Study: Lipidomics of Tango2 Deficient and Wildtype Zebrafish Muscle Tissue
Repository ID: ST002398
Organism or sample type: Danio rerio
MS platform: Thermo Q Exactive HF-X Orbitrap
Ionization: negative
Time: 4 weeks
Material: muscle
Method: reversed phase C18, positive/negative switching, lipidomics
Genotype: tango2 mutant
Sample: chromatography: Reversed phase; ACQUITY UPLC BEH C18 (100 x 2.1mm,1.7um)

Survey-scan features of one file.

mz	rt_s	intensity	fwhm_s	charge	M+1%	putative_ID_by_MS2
201.802	68	4.5e6	4	-	-
531.301	69	6.0e8	8	1	31
267.074	69	3.2e7	6	1	10
529.285	69	1.3e7	8	1	35
1085.592	69	1.3e7	6	1	61
1063.610	69	1.2e7	5	1	68
589.260	69	1.1e7	5	1	29
237.092	69	9.8e6	8	1	8
534.301	69	7.9e6	6	1	20
678.298	69	5.4e6	6	1	28
1180.690	69	2.9e6	5	1	70
218.918	69	2.6e6	10	-	-
599.289	70	2.3e7	5	1	31
821.366	70	4.4e6	5	1	47
684.353	70	3.4e6	5	1	37
248.961	70	3.3e6	4	-	-
667.277	70	3.3e6	5	-	-
1101.566	70	3.2e6	5	1	68
531.081	70	2.6e6	9	-	-
294.085	70	2.4e6	8	-	-
354.139	71	2.3e7	15	1	19
249.023	71	1.1e7	16	1	14
615.263	71	4.8e6	9	-	-
515.306	75	2.4e7	7	1	31
356.155	75	4.0e6	7	1	21
242.177	77	8.4e6	12	1	16
431.185	101	2.5e6	16	1	21
265.149	109	1.5e7	13	1	12
297.154	109	3.7e6	29	1	17
481.203	109	2.3e6	12	1	38
325.185	121	1.7e7	40	1	20
311.169	122	1.2e7	30	1	20
309.175	122	4.3e6	14	1	19
502.295	124	3.1e6	16	1	29	C25H45NO7P-
562.317	125	3.8e6	17	1	25	LPC 18:3, C26H48NO7P [M+HCOO]-
353.201	131	2.7e6	17	1	16
612.332	137	5.3e6	20	1	37	LPC 22:6, C30H50NO7P [M+HCOO]-
552.311	138	3.6e6	20	1	35	C29H47NO7P-
293.180	145	4.4e6	16	1	16
524.279	145	4.0e6	19	1	31	LPE 22:6, C27H44NO7P [M-H]-
564.332	152	3.9e6	16	1	29	LPC 18:2, C26H50NO7P [M+HCOO]-
504.311	152	2.9e6	16	1	30	C25H47NO7P-
339.201	168	6.0e6	36	1	23
500.120	175	3.6e6	21	1	31
476.120	183	5.6e6	19	1	27
473.284	186	4.4e7	12	1	30	C28H42O4P-
566.348	198	6.1e6	24	1	31	LPC 18:1, C26H52NO7P [M+HCOO]-
506.326	198	6.0e6	24	1	27
480.311	202	7.7e6	22	1	26
526.136	202	6.9e6	20	1	30
540.332	202	6.8e6	23	1	27
681.298	208	1.0e7	24	1	38
671.270	208	5.8e6	15	1	36
513.370	210	1.5e7	22	1	30
573.392	210	1.3e7	22	1	32
288.293	210	2.8e6	22	1	21
452.279	214	2.2e6	18	1	25	LPE 16:0, C21H44NO7P [M-H]-
502.136	220	5.2e6	14	1	27
485.339	221	3.0e7	19	1	26
478.295	223	3.6e6	22	1	32	LPE 18:1, C23H46NO7P [M-H]-
478.136	231	4.1e6	17	1	26
442.054	239	2.2e6	19	1	23
438.060	240	7.6e6	17	1	18
488.076	259	5.8e6	17	1	24
327.234	259	4.1e6	17	1	22
815.517	269	2.5e6	10	1	56
508.342	283	4.1e6	15	1	31	C25H51NO7P-
568.364	284	3.4e6	17	1	28
791.516	286	1.0e7	10	1	55
454.136	286	4.0e6	20	1	22
480.151	294	5.7e6	20	1	26
635.293	295	3.6e6	13	1	38
480.311	297	5.3e6	15	1	26
440.076	297	3.6e6	15	1	26
487.197	302	4.5e6	18	-	-
414.166	302	3.0e6	18	1	23
489.192	304	2.8e6	18	1	34
793.532	333	6.5e6	9	1	52
416.076	357	9.5e6	16	1	19
355.159	357	3.8e6	13	1	22
420.069	357	2.8e6	16	1	24
265.149	358	4.8e6	18	1	12
442.091	363	1.1e7	14	1	19
446.085	363	2.9e6	14	1	21
465.305	375	2.9e6	16	1	34
769.532	378	1.4e7	8	1	52
482.167	382	2.6e6	14	1	21
795.548	384	2.3e7	10	1	51
783.548	399	2.3e6	11	1	53
219.846	413	2.5e6	137	-	-
844.516	432	2.5e6	10	1	44
865.505	440	4.3e7	8	1	56
444.107	440	1.4e7	11	1	23
797.563	440	1.1e7	7	1	47
697.492	442	4.4e6	8	1	47
448.100	442	4.0e6	12	1	25
265.149	443	6.2e6	11	1	16
383.191	443	4.6e6	11	1	36
293.180	443	2.5e6	11	1	18
820.516	444	1.1e7	12	1	49	PC 36:7, C44H74NO8P [M+HCOO]-
760.495	444	5.2e6	12	1	49	C43H72NO8P [M-H]-
283.265	444	3.7e6	8	1	21
429.155	444	2.9e6	10	1	26
870.531	458	6.7e6	11	1	51
810.511	458	2.7e6	13	1	55
846.532	469	3.4e7	11	1	56
786.510	469	1.7e7	10	1	46	C45H74NO8P [M-H]-
879.505	471	3.0e6	12	-	-	PI 38:7, C47H77O13P [M-H]-
782.478	472	5.1e6	10	1	47	PE 40:10, C45H70NO8P [M-H]-
822.532	479	5.9e7	11	1	49	PC 36:6, C44H76NO8P [M+HCOO]-
762.510	479	3.0e7	11	1	45
867.521	479	4.2e6	11	1	48	C50H77O10P [M-H]-
796.516	479	2.7e6	15	-	-
896.547	480	2.5e7	11	1	62
836.526	480	1.0e7	10	1	55	C49H76NO8P [M-H]-
758.479	484	1.6e7	10	1	46	PE 38:8, C43H70NO8P [M-H]-
862.519	491	2.7e6	9	1	81
872.547	493	5.6e7	11	1	56	C48H78NO8P [M+HCOO]-
812.527	493	2.4e7	11	1	53
734.479	494	5.5e6	9	1	45	PE 36:6, C41H70NO8P [M-H]-
808.495	495	3.6e7	9	1	52	PE 42:11, C47H72NO8P [M-H]-
848.548	495	1.1e7	9	1	54
788.526	495	5.4e6	9	1	42
878.500	497	1.1e7	30	1	56
628.464	498	6.2e6	11	1	43
922.563	503	6.5e7	8	1	56
862.542	503	2.2e7	10	1	58
912.534	503	2.3e6	10	1	59
772.516	505	4.4e6	11	1	45
712.494	505	2.4e6	11	1	39	C39H72NO8P [M-H]-
784.494	507	4.3e7	11	1	49	PE 40:9, C45H72NO8P [M-H]-
898.563	507	1.7e7	9	1	51
838.544	507	5.5e6	9	1	56
798.532	510	1.8e7	9	1	51
738.510	510	8.7e6	11	1	45	C41H74NO8P [M-H]-
507.479	510	2.9e6	11	1	33
902.557	510	2.6e6	9	1	67
848.548	511	5.9e7	9	1	50	C46H78NO8P [M+HCOO]-
788.526	511	2.5e7	9	1	51	C45H76NO8P [M-H]-
874.563	511	6.5e6	9	1	50
814.542	511	2.8e6	8	1	46
1638.058	514	3.6e6	8	1	98
855.505	516	7.9e6	9	1	49	PI 36:5, C45H77O13P [M-H]-
1670.026	517	5.3e6	8	1	116
902.498	517	5.0e6	8	1	57
886.523	517	2.8e6	8	1	52	C47H76F3NO9P-
880.512	517	2.6e6	63	-	-
834.511	518	2.0e8	9	1	55	PE 44:12, C49H74NO8P [M-H]-
881.521	518	1.7e7	12	1	47	PI 38:6, C47H79O13P [M-H]-
1614.057	520	8.5e6	7	1	91
898.563	521	1.8e7	9	1	63
838.543	521	6.1e6	8	1	64
824.547	522	1.0e8	9	1	46
764.526	522	4.9e7	9	1	46
810.509	522	2.6e7	8	1	56	PE 42:10, C47H74NO8P [M-H]-
1604.094	522	3.2e6	8	1	115
924.579	524	9.4e6	9	1	55
864.559	524	2.7e6	9	1	55
1590.059	524	2.4e6	9	1	88
832.552	525	4.5e6	9	1	59
760.495	526	3.6e7	9	1	47	PE 38:7, C43H72NO8P [M-H]-
857.521	526	1.1e7	9	1	47	PI 36:4, C45H79O13P [M-H]-
916.575	526	2.8e6	9	1	64
750.510	527	4.4e6	9	1	46	C42H74NO8P [M-H]-
836.552	529	4.4e6	5	-	-
1704.128	533	2.3e6	8	1	101
874.563	534	8.7e7	9	1	55
814.542	534	3.6e7	9	1	54	C47H78NO8P [M-H]-
786.536	534	6.3e6	8	1	42
743.490	534	2.5e6	9	1	43	PG 34:3, C40H73O10P [M-H]-
798.532	535	3.8e7	10	1	48
810.510	535	3.2e7	9	1	50	PE 42:10, C47H74NO8P [M-H]-
738.510	535	2.0e7	10	1	46	C41H74NO8P [M-H]-
850.563	535	1.9e7	10	1	50	PC 38:6, C46H80NO8P [M+HCOO]-
790.542	535	8.6e6	10	1	49
659.515	535	5.7e6	9	1	39
719.536	535	5.1e6	9	1	38	SM 32:1;O2, C37H75N2O6P [M+HCOO]-
726.510	535	4.3e6	10	1	49
769.505	535	3.4e6	10	1	44	C42H75O10P [M-H]-
736.495	537	1.4e7	9	1	45	PE 36:5, C41H72NO8P [M-H]-
836.524	538	3.5e7	8	1	48
881.521	538	1.7e7	9	1	56	PI 38:6, C47H79O13P [M-H]-
904.574	538	4.3e6	8	1	61
907.537	539	2.2e7	9	1	55	PI 40:7, C49H81O13P [M-H]-
812.551	541	9.1e6	16	1	50
950.594	541	5.3e6	7	1	61
864.580	541	5.0e6	7	-	-
752.526	541	4.5e6	25	1	44
804.558	542	2.6e6	9	1	54
924.579	543	1.2e7	8	1	61
1151.709	543	4.2e6	8	1	65
869.521	545	5.7e6	8	1	46	PI 37:5, C46H79O13P [M-H]-
778.515	545	3.7e6	8	1	52
900.579	546	1.9e7	9	1	53
840.559	546	6.6e6	9	1	54
774.533	547	1.0e7	11	1	44	C40H76NO8P [M+HCOO]-
714.510	547	5.2e6	12	1	42	C39H74NO8P [M-H]-
880.573	547	2.8e6	8	1	72
820.554	547	2.5e6	9	1	63
786.510	549	9.5e7	8	1	50	PE 40:8, C45H74NO8P [M-H]-
